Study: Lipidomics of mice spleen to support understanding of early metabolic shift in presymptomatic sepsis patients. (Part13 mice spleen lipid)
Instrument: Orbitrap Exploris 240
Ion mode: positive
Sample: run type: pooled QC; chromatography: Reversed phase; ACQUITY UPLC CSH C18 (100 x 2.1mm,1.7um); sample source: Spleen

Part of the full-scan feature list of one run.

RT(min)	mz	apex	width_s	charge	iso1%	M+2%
9.05	954.281	5.9e6	8	1	92	80
9.06	982.312	4.5e6	8	1	83	72
9.06	910.221	3.5e6	11	-	-	-
9.06	968.296	2.5e6	8	1	90	73
9.06	1100.267	2.2e6	15	-	-	-
9.06	802.162	1.7e6	7	-	-	-
9.06	908.239	1.6e6	8	-	-	-
9.06	803.162	1.5e6	8	1	50	21
9.06	886.342	1.5e6	8	1	87	70
9.06	1074.295	1.3e6	9	1	104	110
9.06	947.179	1.3e6	7	1	81	71
9.06	954.154	1.0e6	12	-	-	-
9.06	931.203	9.9e5	7	1	81	97
9.06	1050.204	9.6e5	14	-	-	-
9.06	753.584	8.3e5	8	-	-	-
9.06	1086.250	7.2e5	10	-	-	-
9.06	1066.133	5.2e5	7	1	74	43
9.07	714.250	5.8e6	8	1	68	50
9.07	909.226	2.6e6	8	-	-	-
9.07	856.584	1.3e6	10	1	43	26
9.07	913.220	1.1e6	10	1	61	-
9.08	801.162	1.9e6	8	-	-	-
9.08	766.574	8.5e5	12	-	-	-
9.09	1073.236	2.0e6	9	-	-	-
9.09	1101.268	1.9e6	16	1	99	63
9.09	1075.225	1.1e6	9	1	50	-
9.09	955.154	8.9e5	10	1	87	-
9.09	1458.087	7.8e5	8	1	110	-
9.09	933.257	5.1e5	10	1	65	-
9.10	836.613	6.7e6	20	-	-	-
9.10	911.220	2.8e6	12	1	73	-
9.10	754.540	2.3e6	9	1	41	-
9.10	792.554	9.4e5	9	1	58	-
9.10	1078.288	6.7e5	8	-	-	-
9.11	1048.202	4.3e6	14	1	50	-
9.11	834.498	4.7e5	12	-	-	-
9.13	734.501	2.5e6	5	-	-	-
9.14	768.552	1.2e6	10	1	67	-
9.14	705.213	5.9e5	43	-	-	-
9.14	763.029	5.6e5	7	-	-	-
9.15	655.212	7.0e5	11	-	-	-
9.15	787.538	5.7e5	8	-	-	-
9.15	1128.815	5.2e5	5	2	93	-
9.15	1120.324	5.0e5	7	2	149	-
9.15	841.528	4.9e5	12	1	52	-
9.16	1484.104	2.1e6	7	1	99	45
9.16	860.615	1.9e6	10	1	64	-
9.16	818.524	1.9e6	10	1	39	-
9.16	824.543	1.1e6	10	1	46	-
9.16	1490.114	8.5e5	5	-	-	-
9.16	1112.337	7.9e5	5	2	126	-
9.16	1479.622	6.9e5	5	2	110	-
9.16	762.540	6.6e5	8	-	-	-
9.16	1163.804	6.0e5	5	-	-	-
9.16	918.525	5.8e5	11	-	-	-
9.16	203.081	5.8e5	13	-	-	-
9.16	837.495	4.6e5	10	1	56	-
9.17	703.214	1.4e6	93	-	-	-
9.17	807.661	1.1e6	11	1	56	-
9.17	754.046	1.1e6	8	-	-	-
9.17	1146.328	6.7e5	8	2	152	-
9.17	822.627	6.3e5	22	-	-	-
9.17	1123.832	5.1e5	5	-	-	-
9.18	745.558	1.6e6	7	2	85	-
9.18	735.503	1.5e6	9	1	25	-
9.18	757.052	1.3e6	7	-	-	-
9.18	654.210	1.3e6	10	-	-	-
9.18	203.086	1.1e6	12	-	-	-
9.18	890.530	8.0e5	12	-	-	-
9.18	823.634	6.0e5	9	-	-	-
9.18	886.512	5.8e5	10	-	-	-
9.18	788.038	5.5e5	9	-	-	-
9.18	656.207	5.1e5	8	-	-	-
9.19	202.078	4.3e6	18	-	-	-
9.19	734.433	9.1e5	11	-	-	-
9.19	1491.117	4.8e5	5	-	-	-
9.20	840.575	5.7e6	10	1	55	18
9.20	838.625	9.1e5	16	-	-	-
9.21	1240.156	5.2e5	8	1	70	-
9.22	792.589	7.5e5	11	1	43	-
9.22	386.762	6.7e5	12	-	-	-
9.22	893.540	5.5e5	12	-	-	-
9.23	490.425	5.7e5	8	-	-	-
9.25	594.244	6.7e6	8	1	62	37
9.25	837.618	3.3e6	18	-	-	-
9.25	897.185	1.6e6	8	1	56	-
9.26	894.185	3.4e6	8	-	-	-
9.26	950.247	1.0e6	8	1	90	63
9.29	922.217	7.2e5	7	-	-	-
9.32	1194.818	1.2e6	8	1	81	34
9.32	1215.746	8.1e5	8	1	88	36
9.32	822.202	7.5e5	9	1	57	32
9.33	980.334	9.2e5	22	-	-	-
9.33	821.206	8.8e5	9	-	-	-
9.34	862.633	7.9e5	10	1	57	-
9.38	952.303	1.1e6	14	-	-	-
9.38	763.235	9.8e5	12	1	47	-
9.39	967.320	5.5e5	19	1	97	-
9.40	776.560	1.4e6	23	1	58	-
9.40	761.516	4.9e5	7	-	-	-
